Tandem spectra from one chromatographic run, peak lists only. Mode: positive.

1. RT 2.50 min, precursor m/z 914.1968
    293.1729=1000
    644.0126=491
    294.1752=147
    291.1614=96
    622.0261=94
    301.0779=68
    645.0214=61
    645.0617=61

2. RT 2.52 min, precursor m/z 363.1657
    363.1628=1000
    305.1567=424
    220.0979=149
    361.1836=118
    337.2012=116
    120.0593=96
    176.0899=88
    116.0724=85
    199.1073=79
    112.0763=72
    192.0666=72
    174.0678=70
    249.1221=69
    244.0531=68
    301.0713=63
    162.0342=60
    179.0940=60
    151.0591=59
    155.1171=59
    314.1609=57
    319.1991=56
    297.8645=55
    163.1500=54
    183.0965=53

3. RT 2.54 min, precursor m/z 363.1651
    363.1624=1000
    305.1580=360
    204.0869=104
    220.0921=49
    301.0706=40
    306.1610=39
    361.2132=39
    337.2012=38
    186.0806=36
    120.0870=26
    240.8679=26
    187.0802=25
    271.0215=25
    282.9413=24
    321.1322=24
    128.0781=23
    140.0772=23
    150.0586=22
    215.1431=21
    219.0233=21
    222.0401=21
    265.0518=20
    208.0353=19
    119.0518=19
    202.0416=19
    206.1003=19
    324.0570=19
    221.1146=19

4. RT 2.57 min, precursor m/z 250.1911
    116.1088=1000
    102.0937=477
    123.1180=395
    202.1090=208
    117.1089=160
    145.0471=98
    120.0827=91
    180.1007=90
    154.0959=84
    124.1216=78
    146.0759=69
    120.0600=65
    201.0830=64
    107.0893=62
    126.0713=58
    145.1342=56
    182.0014=56
    125.0162=53
    142.1315=53
    205.0585=53
    225.0737=53
    189.0169=52
    186.0028=51
    181.0386=49
    135.1171=48

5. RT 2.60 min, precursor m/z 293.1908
    202.1077=1000
    102.0935=315
    123.1178=250
    145.0507=170
    203.1111=124
    228.1219=82
    193.1407=41

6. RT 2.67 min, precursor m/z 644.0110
    602.0228=1000
    644.0126=767
    518.0060=124
    337.2086=109
    540.0018=97
    582.0385=89
    309.9597=86
    415.9754=82
    213.1264=81
    639.9627=79
    310.9930=78
    603.0282=77
    455.9938=75
    339.1082=73
    226.1477=71
    640.9752=66
    180.0369=65
    181.0768=64
    252.9265=63
    218.0337=62
    257.1861=62
    344.0435=62
    373.9539=62
    539.1778=62
    395.8943=60
    453.9906=60
    599.0115=60
    396.1510=59

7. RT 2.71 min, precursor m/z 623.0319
    540.0062=1000
    623.0325=966
    477.9897=408
    558.0176=341
    475.9939=255
    393.9702=235
    455.9868=204
    413.9768=156
    415.9726=148
    331.9529=121
    541.0078=108
    351.9586=98
    289.9437=72
    457.9845=66
    353.9561=59
    559.0192=53
    373.9634=52
    395.9670=51
    269.9369=49
    478.9880=47
    287.9500=45
    291.9382=45
    290.9259=42

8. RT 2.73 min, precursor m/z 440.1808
    422.1703=1000
    440.1778=552
    423.1742=381
    220.0958=370
    213.1272=133
    257.1286=123
    178.0438=101
    116.0737=83
    203.0848=83
    206.0843=77
    188.0706=76
    221.0953=76
    218.0837=59
    178.0869=59
    164.0679=56
    103.0564=49
    179.0524=46
    249.0944=44
    244.1187=43
    283.0865=42
    109.1075=41
    424.1817=40

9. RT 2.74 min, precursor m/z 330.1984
    237.1348=1000
    116.1075=964
    261.1344=485
    166.0607=461
    110.0729=454
    233.1382=291
    279.1444=288
    209.1398=253
    220.1064=220
    213.1220=217
    238.1369=150
    251.1533=136
    116.0698=126
    123.1184=126
    219.1279=120
    167.0602=105
    284.0861=95
    223.1584=91
    262.1134=91
    138.1307=83
    195.1112=80
    229.1493=77
    211.1485=76
    138.0680=75
    139.0699=71
    202.1076=71
    156.0689=69
    111.0776=62

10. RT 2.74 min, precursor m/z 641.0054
    602.0256=1000
    641.0073=118
    603.0269=98
    583.0344=51
    582.0305=51
    637.9666=51
    622.0302=49
    126.0591=46
    473.6544=44
    477.9685=44
    385.2831=43
    518.0053=43
    363.2424=43
    639.2975=40

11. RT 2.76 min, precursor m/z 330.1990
    116.1091=1000
    237.1347=402
    123.1188=310
    166.0606=277
    261.1357=230
    284.0931=180
    110.0728=160
    142.1232=152
    116.0720=116
    220.1045=115
    279.1412=109
    233.1371=108
    209.1364=94
    115.0425=87
    167.0613=87
    285.0954=85
    213.1209=84
    138.0668=80
    107.0614=78
    251.1475=73
    173.1316=65
    234.1345=60
    178.0441=58
    238.1362=53
    171.1502=51
    164.0358=51
    207.1602=45
    266.0839=44

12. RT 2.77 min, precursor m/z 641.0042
    602.0215=1000
    641.0125=163
    603.0252=142
    582.0135=113
    477.9652=56
    539.9993=56
    319.1037=53
    158.9955=53
    357.2264=51
    129.0159=51
    380.0110=51
    455.2051=51
    213.1297=49
    298.0064=49
    116.1112=48
    395.1674=46
    329.9908=44
    214.1652=44
    381.0097=44
    455.9951=44
    630.9747=42
    631.5190=42

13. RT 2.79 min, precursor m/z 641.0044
    602.0214=1000
    603.0248=198
    582.0165=71
    540.0078=59
    622.0345=58
    255.0582=50
    337.2036=44
    619.9741=42
    517.9922=41
    310.9943=40

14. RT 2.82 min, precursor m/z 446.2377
    102.0930=1000
    123.1198=188
    446.2420=144
    145.0481=131
    128.1078=87
    103.0983=51
    95.0831=47
    178.0487=46
    124.1217=44
    184.1690=43
    114.0941=42
    141.0540=42
    278.0963=42
    162.0798=41
    231.0400=40

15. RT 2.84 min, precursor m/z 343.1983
    202.1078=1000
    203.1092=203
    145.0481=200
    228.1235=144
    123.1162=128
    324.2235=124
    162.0767=97
    119.0541=81
    141.0956=75
    185.0963=72
    331.2133=71
    102.0592=70
    255.1317=68
    140.1416=66
    102.0924=64
    101.0781=63
    148.0407=62
    200.0664=61
    127.0337=60
    157.0940=59
    105.0719=57
    146.0552=56
    200.1873=56
    211.0670=55
    229.1591=53
    242.0892=53
    145.0942=52
    165.1064=51

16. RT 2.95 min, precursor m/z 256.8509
    202.1093=1000
    102.0933=643
    123.1189=558
    145.0496=472
    128.1115=144
    203.1090=82
    124.1237=71
    228.1300=60
    103.0958=58
    209.1359=54
    169.0949=54
    227.1347=45
    240.0441=45
    246.1512=43
    245.1484=43
    214.1227=42
    95.0899=40

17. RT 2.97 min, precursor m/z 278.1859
    202.1077=1000
    216.1214=676
    258.1688=556
    145.0537=447
    123.1206=269
    203.1105=210
    159.0695=190
    102.0933=149
    233.1371=148
    140.1436=142
    240.1641=118
    217.1272=109
    107.0871=107
    228.1214=102
    120.0868=90
    185.1409=77
    235.1303=76
    139.0106=72
    185.0964=72
    221.9437=72
    95.0910=69
    108.0878=65
    165.0063=62
    190.0304=59
    163.0523=57
    251.1241=56
    261.1578=56
    194.0717=56

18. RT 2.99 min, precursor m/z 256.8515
    202.1071=1000
    102.0929=710
    145.0502=321
    123.1184=284
    203.1128=126
    103.0960=106
    245.1482=76
    227.1418=69
    184.1739=66
    228.1240=60
    124.1211=52
    169.0950=49
    140.1071=43

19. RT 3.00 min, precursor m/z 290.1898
    202.1094=1000
    102.0928=364
    145.0490=340
    123.1184=316
    203.1094=136
    228.1212=135
    245.1470=89
    144.0972=81
    162.0779=81
    265.0571=79
    221.0688=65
    99.0473=56
    204.1093=55
    216.1372=55
    275.1517=52
    193.1407=51
    227.1404=48
    202.0726=47
    95.0913=45
    149.1316=44
    156.0603=44
    251.1539=44
    143.0956=42
    101.0210=41
    155.0209=41

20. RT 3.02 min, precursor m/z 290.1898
    202.1093=1000
    145.0501=369
    102.0938=215
    203.1137=198
    123.1183=159
    247.0532=92
    265.0580=84
    228.1213=51
    284.1756=50
    162.0757=49

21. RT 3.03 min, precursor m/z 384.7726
    102.0935=1000
    202.1104=730
    247.0494=503
    123.1139=224
    284.1886=186
    203.1104=166
    302.2001=156
    325.2179=143
    127.0349=136
    221.0703=133
    153.0121=127
    285.1896=117
    220.1001=112
    313.0887=106
    186.1071=99
    146.1175=90
    178.0486=88
    270.0710=88
    248.0526=86
    174.0633=85
    257.2196=84
    333.2146=84
    96.0927=82
    265.0539=81
    248.0254=79
    320.1947=76
    382.1540=74
    103.1019=73

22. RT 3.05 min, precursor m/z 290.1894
    202.1081=1000
    145.0507=247
    102.0929=186
    123.1186=151
    203.1107=85
    228.1208=55
    245.1493=47
    284.1825=45
    247.0491=44
    227.1392=41

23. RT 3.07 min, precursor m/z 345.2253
    345.2236=1000
    202.1113=134
    145.0459=82
    288.1041=68
    166.1623=54
    191.0473=52
    124.1218=48
    243.1480=48
    159.0923=47
    243.0844=45
    99.0459=42
    103.0512=42
    185.1285=42
    203.1052=41
    272.1416=41
    169.1313=41
    199.1555=39
    202.0163=37
    126.9619=35
    179.0450=35
    186.0748=35
    229.0764=35
    269.1555=35
    299.0533=35

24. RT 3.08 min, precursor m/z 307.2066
    202.1080=1000
    216.1230=523
    116.1096=464
    123.1175=385
    159.0653=198
    200.1484=114
    228.1209=90
    217.1265=90
    145.0513=86
    203.1126=72
    102.0956=60
    204.1123=52
    242.1425=47
    99.0473=42

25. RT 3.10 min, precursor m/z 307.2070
    202.1082=1000
    116.1090=683
    216.1246=562
    123.1191=561
    159.0659=225
    145.0500=209
    203.1087=97
    99.0467=92
    217.1274=84
    228.1233=61
    102.0947=61
    204.1103=59
    176.0925=58
    200.1484=54
    198.1897=52
    142.1233=50
    115.0389=47
    149.0556=41

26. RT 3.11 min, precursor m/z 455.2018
    178.0863=1000
    296.1118=901
    132.0824=650
    297.1165=154
    278.1024=127
    120.0809=112
    133.0853=88
    179.0883=72
    119.0361=64
    250.1022=60
    130.0677=52
    279.1071=50
    291.1678=43

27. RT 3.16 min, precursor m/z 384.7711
    223.0803=1000
    202.1061=467
    222.0762=459
    102.0931=441
    218.0829=190
    324.2261=161
    123.1158=151
    233.0689=109
    207.0124=89
    99.0465=87
    128.1096=83
    267.0962=79
    220.0926=78
    184.1651=77
    279.1306=77
    124.1104=74
    191.0550=73
    350.2060=73
    186.1331=70
    211.0696=70
    181.0657=69
    284.1842=68
    181.1564=65
    162.0764=64
    139.0447=63
    149.0710=62
    345.2291=62
    204.0668=59

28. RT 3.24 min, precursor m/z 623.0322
    540.0051=1000
    623.0313=938
    477.9872=438
    558.0147=348
    475.9917=247
    393.9713=233
    455.9864=213
    413.9749=146
    415.9717=140
    541.0101=114
    331.9538=105
    351.9574=97
    289.9422=74
    353.9532=56
    457.9805=55
    395.9666=50
    291.9369=47
    287.9446=46
    290.9276=44
    269.9355=42
    478.9865=41
    559.0201=41

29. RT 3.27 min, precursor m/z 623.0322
    540.0062=1000
    623.0330=931
    477.9897=397
    558.0164=316
    475.9940=229
    393.9706=217
    455.9868=200
    415.9722=148
    413.9759=141
    541.0101=102
    331.9538=99
    351.9604=81
    289.9427=78
    457.9819=76
    353.9552=56
    559.0211=48
    478.9889=48
    395.9651=46

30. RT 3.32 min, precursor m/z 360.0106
    216.1237=1000
    202.1082=679
    159.0639=341
    123.1174=233
    217.1287=201
    203.1116=166
    115.0411=147
    145.0514=132
    99.0468=96
    337.2007=70
    102.0896=64
    124.1214=63
    324.2092=57
    228.1255=49
    121.1022=47
    204.1178=46
    245.1473=44
    140.1407=41

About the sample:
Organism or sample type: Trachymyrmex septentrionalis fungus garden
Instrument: maXis
This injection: method: C18 reversed phase, ESI positive, maXis Q-TOF; extract: dichloromethane:methanol 2:1; material: fungus garden
Study: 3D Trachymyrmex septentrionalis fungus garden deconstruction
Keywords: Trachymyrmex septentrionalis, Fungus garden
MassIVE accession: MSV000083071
